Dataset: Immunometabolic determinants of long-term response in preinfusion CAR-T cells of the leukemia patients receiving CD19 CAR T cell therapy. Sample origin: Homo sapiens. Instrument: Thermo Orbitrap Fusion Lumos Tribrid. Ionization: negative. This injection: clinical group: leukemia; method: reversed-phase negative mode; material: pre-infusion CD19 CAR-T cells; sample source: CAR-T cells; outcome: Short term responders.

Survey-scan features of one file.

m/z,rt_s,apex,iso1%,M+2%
381.017,484,2.9e5,-,-
313.239,484,1.9e5,-,-
482.991,484,6.5e4,-,-
202.106,484,3.5e5,-,-
396.992,484,2.8e5,-,-
349.011,484,2.4e5,-,-
808.313,484,2.3e5,-,-
410.990,484,1.9e5,-,-
344.980,484,6.8e4,-,-
271.192,485,2.4e5,-,-
313.010,485,2.0e5,-,-
591.049,485,8.0e4,-,-
516.994,485,7.1e4,-,-
514.997,485,6.9e4,-,-
363.008,485,3.1e5,-,-
331.002,485,2.6e5,-,-
427.021,485,2.5e5,-,-
527.035,485,1.6e5,-,-
378.984,485,1.2e5,-,-
380.980,485,1.2e5,-,-
445.049,485,1.1e5,-,-
471.047,485,1.1e5,-,-
435.008,486,4.1e5,-,-
409.012,486,3.1e5,-,-
391.021,486,2.0e5,-,-
377.024,486,1.7e5,-,-
808.286,486,1.6e5,-,-
447.046,486,8.5e4,-,-
285.208,486,2.5e5,-,-
406.021,486,7.6e4,-,-
202.040,487,2.9e5,-,-
387.008,487,2.7e5,-,-
293.177,487,2.2e5,-,-
475.060,487,7.6e4,-,-
130.993,487,7.5e4,-,-
202.112,488,1.9e5,-,-
447.065,488,8.6e4,-,-
503.054,488,6.3e4,-,-
401.006,489,3.8e5,-,-
413.006,489,3.5e5,-,-
411.008,489,3.4e5,-,-
419.014,489,3.2e5,-,-
394.996,489,3.2e5,-,-
367.002,489,2.9e5,-,-
461.025,489,2.4e5,-,-
412.987,489,2.2e5,-,-
421.030,489,1.8e5,-,-
449.044,489,1.7e5,-,-
392.981,489,1.5e5,-,-
441.037,489,1.5e5,-,-
301.166,489,1.4e5,-,-
437.042,489,1.1e5,-,-
379.039,489,7.9e4,-,-
407.015,489,2.5e5,-,-
433.030,489,1.8e5,-,-
465.056,489,1.5e5,-,-
497.062,489,1.2e5,-,-
453.019,490,3.1e5,-,-
392.999,490,3.0e5,-,-
459.009,490,2.6e5,-,-
467.034,490,2.6e5,-,-
420.993,490,2.5e5,-,-
493.031,490,2.3e5,-,-
507.028,490,2.1e5,-,-
352.986,490,2.0e5,-,-
265.010,490,1.1e5,-,-
541.052,490,9.9e4,-,-
380.999,491,2.8e5,-,-
425.006,491,2.8e5,-,-
475.021,491,2.8e5,-,-
488.999,491,2.6e5,-,-
459.028,491,2.5e5,-,-
456.993,491,2.2e5,-,-
311.187,491,2.2e5,-,-
483.046,491,2.1e5,-,-
477.038,491,1.6e5,-,-
609.039,491,1.0e5,-,-
340.986,491,2.4e5,-,-
400.987,491,1.8e5,-,-
495.046,491,1.5e5,-,-
117.020,491,1.0e5,-,-
421.012,492,3.4e5,-,-
202.035,492,1.9e5,-,-
368.980,492,1.6e5,-,-
427.041,492,1.2e5,-,-
255.027,492,8.7e4,-,-
507.047,492,8.1e4,-,-
451.040,493,3.5e5,-,-
432.993,493,3.0e5,-,-
427.002,493,3.0e5,-,-
191.108,493,2.7e5,-,-
808.314,493,2.6e5,-,-
386.990,493,2.4e5,-,-
445.031,493,1.7e5,-,-
448.987,493,1.5e5,-,-
559.042,493,1.4e5,-,-
297.017,493,7.9e4,-,-
372.992,493,3.3e5,-,-
449.024,493,3.3e5,-,-
202.045,493,3.2e5,-,-
393.018,493,2.9e5,-,-
439.021,493,2.7e5,-,-
463.022,493,2.6e5,-,-
360.993,493,2.3e5,-,-
471.027,493,2.2e5,-,-
511.041,493,2.1e5,-,-
455.034,493,1.7e5,-,-
493.050,493,1.5e5,-,-
453.037,493,1.5e5,-,-
465.037,493,1.4e5,-,-
320.979,493,1.4e5,-,-
571.041,493,1.3e5,-,-
416.981,493,9.6e4,-,-
581.007,493,7.5e4,-,-
457.049,493,6.9e4,-,-
447.009,494,3.4e5,-,-
425.024,494,2.2e5,-,-
473.025,494,2.2e5,-,-
409.031,494,1.6e5,-,-
475.040,494,1.3e5,-,-
485.043,494,1.1e5,-,-
465.018,494,3.9e5,-,-
418.997,494,3.1e5,-,-
441.018,494,2.5e5,-,-
509.025,494,2.5e5,-,-
457.031,494,2.4e5,-,-
481.030,494,2.4e5,-,-
525.019,494,2.2e5,-,-
491.034,494,1.8e5,-,-
178.293,494,1.6e5,-,-
395.033,494,1.4e5,-,-
525.057,494,1.3e5,-,-
505.051,494,1.0e5,-,-
425.042,494,8.7e4,-,-
467.015,495,4.0e5,-,-
399.008,495,3.9e5,-,-
471.009,495,3.3e5,-,-
445.012,495,3.3e5,-,-
437.005,495,3.2e5,-,-
497.025,495,3.1e5,-,-
431.015,495,3.1e5,-,-
430.996,495,2.9e5,-,-
491.015,495,2.6e5,-,-
477.018,495,2.6e5,-,-
451.021,495,2.6e5,-,-
479.034,495,2.5e5,-,-
376.986,495,2.1e5,-,-
424.987,495,2.1e5,-,-
442.996,495,2.1e5,-,-
480.993,495,1.7e5,-,-
523.041,495,1.5e5,-,-
481.050,495,1.4e5,-,-
415.039,495,1.2e5,-,-
831.598,495,1.1e5,-,-
428.981,495,1.1e5,-,-
497.043,495,9.7e4,-,-
166.994,495,8.6e4,-,-
443.053,495,7.8e4,-,-
575.054,495,1.1e5,-,-
854.595,495,1.1e5,-,-
238.995,495,1.0e5,-,-
291.201,496,3.8e5,-,-
479.015,496,3.0e5,-,-
469.030,496,4.3e5,-,-
451.003,496,3.7e5,-,-
457.012,496,3.1e5,-,-
499.021,496,2.9e5,-,-
535.022,496,2.3e5,-,-
460.987,496,1.3e5,-,-
450.983,496,1.3e5,-,-
621.039,496,8.5e4,-,-
641.047,496,7.8e4,-,-
405.036,496,7.3e4,-,-
236.996,497,8.8e4,-,-
341.023,497,7.9e4,-,-
317.023,497,7.0e4,-,-
384.993,498,2.4e5,-,-
413.024,498,2.3e5,-,-
407.033,498,1.3e5,-,-
553.051,498,1.1e5,-,-
294.982,498,7.3e4,-,-
452.999,498,3.2e5,-,-
404.999,498,2.7e5,-,-
428.999,499,2.9e5,-,-
202.000,499,2.0e5,-,-
515.034,499,1.5e5,-,-
435.046,499,8.6e4,-,-
176.998,499,8.4e4,-,-
489.018,499,2.3e5,-,-
503.035,499,1.5e5,-,-
404.980,500,8.3e4,-,-
485.005,501,3.2e5,-,-
440.999,501,3.1e5,-,-
521.006,501,2.3e5,-,-
499.041,501,2.0e5,-,-
414.984,501,1.1e5,-,-
232.985,501,9.4e4,-,-
808.286,502,1.9e5,-,-
146.924,502,1.8e5,-,-
438.984,502,1.1e5,-,-
583.022,502,1.0e5,-,-
477.056,502,1.0e5,-,-
344.980,502,8.8e4,-,-
129.020,502,8.2e4,-,-
439.003,502,3.2e5,-,-
464.999,502,2.8e5,-,-
567.029,502,1.8e5,-,-
553.013,502,1.7e5,-,-
569.006,502,1.1e5,-,-
561.038,503,2.2e5,-,-
533.006,503,2.1e5,-,-
513.037,503,2.0e5,-,-
521.025,503,1.9e5,-,-
463.040,503,1.8e5,-,-
375.026,503,1.8e5,-,-
207.930,503,1.1e5,-,-
328.905,503,9.9e4,-,-
351.025,503,9.5e4,-,-
625.051,503,9.1e4,-,-
307.019,503,8.5e4,-,-
285.208,503,2.9e5,-,-
474.983,503,1.0e5,-,-
408.993,504,3.1e5,-,-
443.015,504,2.7e5,-,-
581.045,504,1.4e5,-,-
607.022,504,1.3e5,-,-
187.000,504,1.1e5,-,-
621.039,504,9.8e4,-,-
178.994,504,8.8e4,-,-
473.005,504,3.6e5,-,-
483.009,504,3.3e5,-,-
416.999,504,3.2e5,-,-
513.018,504,2.6e5,-,-
517.031,504,2.3e5,-,-
444.993,504,2.3e5,-,-
202.122,504,2.2e5,-,-
545.006,504,1.8e5,-,-
539.035,504,1.7e5,-,-
202.127,504,1.4e5,-,-
589.032,504,1.4e5,-,-
305.024,504,9.7e4,-,-
332.979,504,9.2e4,-,-
631.044,504,8.9e4,-,-
577.051,504,8.8e4,-,-
449.006,505,3.2e5,-,-
529.012,505,2.8e5,-,-
463.003,505,2.8e5,-,-
476.999,505,2.4e5,-,-
509.006,505,2.4e5,-,-
475.002,505,2.4e5,-,-
523.022,505,2.0e5,-,-
470.990,505,1.8e5,-,-
525.037,505,1.7e5,-,-
531.047,505,1.2e5,-,-
831.598,505,1.2e5,-,-
188.998,505,8.1e4,-,-
390.984,506,1.4e5,-,-
378.984,506,8.2e4,-,-
469.012,506,2.8e5,-,-
253.084,506,1.5e5,-,-
459.047,506,9.3e4,-,-
515.015,507,2.8e5,-,-
192.930,507,2.5e5,-,-
495.029,507,2.2e5,-,-
483.028,507,2.0e5,-,-
505.031,507,1.7e5,-,-
202.809,507,4.0e5,-,-
201.352,507,3.9e5,-,-
505.012,507,3.3e5,-,-
527.015,507,2.9e5,-,-
497.006,507,2.7e5,-,-
537.018,507,2.7e5,-,-
547.022,507,2.7e5,-,-
503.016,507,2.5e5,-,-
559.022,507,2.2e5,-,-
802.563,507,1.8e5,-,-
583.041,507,1.8e5,-,-
585.019,507,1.8e5,-,-
222.078,507,1.7e5,-,-
436.987,507,1.6e5,-,-
489.037,507,1.6e5,-,-
504.993,507,1.3e5,-,-
509.044,507,1.2e5,-,-
776.546,507,1.2e5,-,-
560.999,507,1.1e5,-,-
471.046,507,1.1e5,-,-
528.993,507,9.6e4,-,-
587.055,507,8.3e4,-,-
202.106,508,4.2e5,-,-
579.028,508,2.2e5,-,-
201.072,508,2.0e5,-,-
187.942,508,1.6e5,-,-
563.054,508,1.4e5,-,-
527.053,508,1.1e5,-,-
557.063,508,9.1e4,-,-
572.999,508,8.3e4,-,-
605.046,508,8.4e4,-,-
461.006,509,2.9e5,-,-
202.119,509,2.3e5,-,-
808.286,509,2.3e5,-,-
543.047,509,1.7e5,-,-
593.045,509,1.6e5,-,-
599.036,509,1.4e5,-,-
494.990,509,1.4e5,-,-
571.003,509,1.3e5,-,-
567.048,509,1.0e5,-,-
404.981,509,8.6e4,-,-
485.025,510,2.7e5,-,-
468.993,510,2.2e5,-,-
454.996,510,2.1e5,-,-
587.015,510,2.0e5,-,-
563.034,510,1.8e5,-,-
482.990,510,1.7e5,-,-
597.019,510,1.6e5,-,-
492.993,510,1.4e5,-,-
562.996,510,1.2e5,-,-
529.068,510,1.2e5,-,-
519.047,510,1.0e5,-,-
555.048,510,9.5e4,-,-
579.066,510,8.5e4,-,-
289.011,510,8.3e4,-,-
565.032,510,1.1e5,-,-
595.002,510,9.5e4,-,-
549.018,511,2.4e5,-,-
202.114,511,2.3e5,-,-
501.019,511,2.1e5,-,-
545.044,511,1.6e5,-,-
850.562,511,1.5e5,-,-
595.041,511,1.1e5,-,-
166.994,511,9.4e4,-,-
205.009,511,8.9e4,-,-
127.015,511,8.8e4,-,-
273.017,511,8.7e4,-,-
307.019,511,7.8e4,-,-
202.114,511,2.5e5,-,-
523.002,511,2.3e5,-,-
565.012,511,2.2e5,-,-
555.008,511,2.1e5,-,-
541.012,511,2.1e5,-,-
601.031,511,1.8e5,-,-
854.593,511,1.6e5,-,-
577.032,511,1.4e5,-,-
536.999,511,1.2e5,-,-
496.987,511,1.2e5,-,-
378.984,511,1.1e5,-,-
218.989,511,9.6e4,-,-
511.021,512,2.5e5,-,-
501.000,512,2.1e5,-,-
502.996,512,1.9e5,-,-
515.052,512,1.7e5,-,-
538.996,512,1.4e5,-,-
521.044,512,1.4e5,-,-
535.040,512,1.3e5,-,-
223.000,512,1.1e5,-,-
603.029,512,1.1e5,-,-
484.986,512,1.0e5,-,-
647.053,512,9.6e4,-,-
647.016,512,9.5e4,-,-
542.990,512,9.2e4,-,-
493.012,513,2.8e5,-,-
826.563,513,2.7e5,43,-
529.031,513,2.6e5,-,-
495.009,513,2.5e5,-,-
517.012,513,2.5e5,-,-
490.996,513,2.5e5,-,-
487.002,513,2.5e5,-,-
567.008,513,2.1e5,-,-
499.003,513,2.1e5,-,-
573.019,513,1.9e5,-,-
543.028,513,1.9e5,-,-
561.018,513,1.8e5,-,-
611.014,513,1.8e5,-,-
434.990,513,1.7e5,-,-
422.990,513,1.7e5,-,-
557.006,513,1.6e5,-,-
547.059,513,1.5e5,-,-
555.029,513,1.5e5,-,-
525.000,513,1.5e5,-,-
575.034,513,1.4e5,-,-
210.999,513,1.3e5,-,-
595.022,513,1.3e5,-,-
831.597,513,1.3e5,-,-
641.026,513,1.3e5,-,-
842.557,513,1.2e5,-,-
603.009,513,1.2e5,-,-
563.054,513,1.2e5,-,-
438.983,513,1.2e5,-,-
194.925,513,1.2e5,-,-
255.006,513,1.1e5,-,-
649.032,513,1.1e5,-,-
487.041,513,1.1e5,-,-
383.032,513,1.1e5,-,-
232.986,513,1.0e5,-,-
472.986,513,1.0e5,-,-
818.557,513,1.0e5,-,-
553.050,513,9.9e4,-,-
683.035,513,9.8e4,-,-
851.567,513,9.8e4,-,-
569.045,513,9.5e4,-,-
607.061,513,9.2e4,-,-
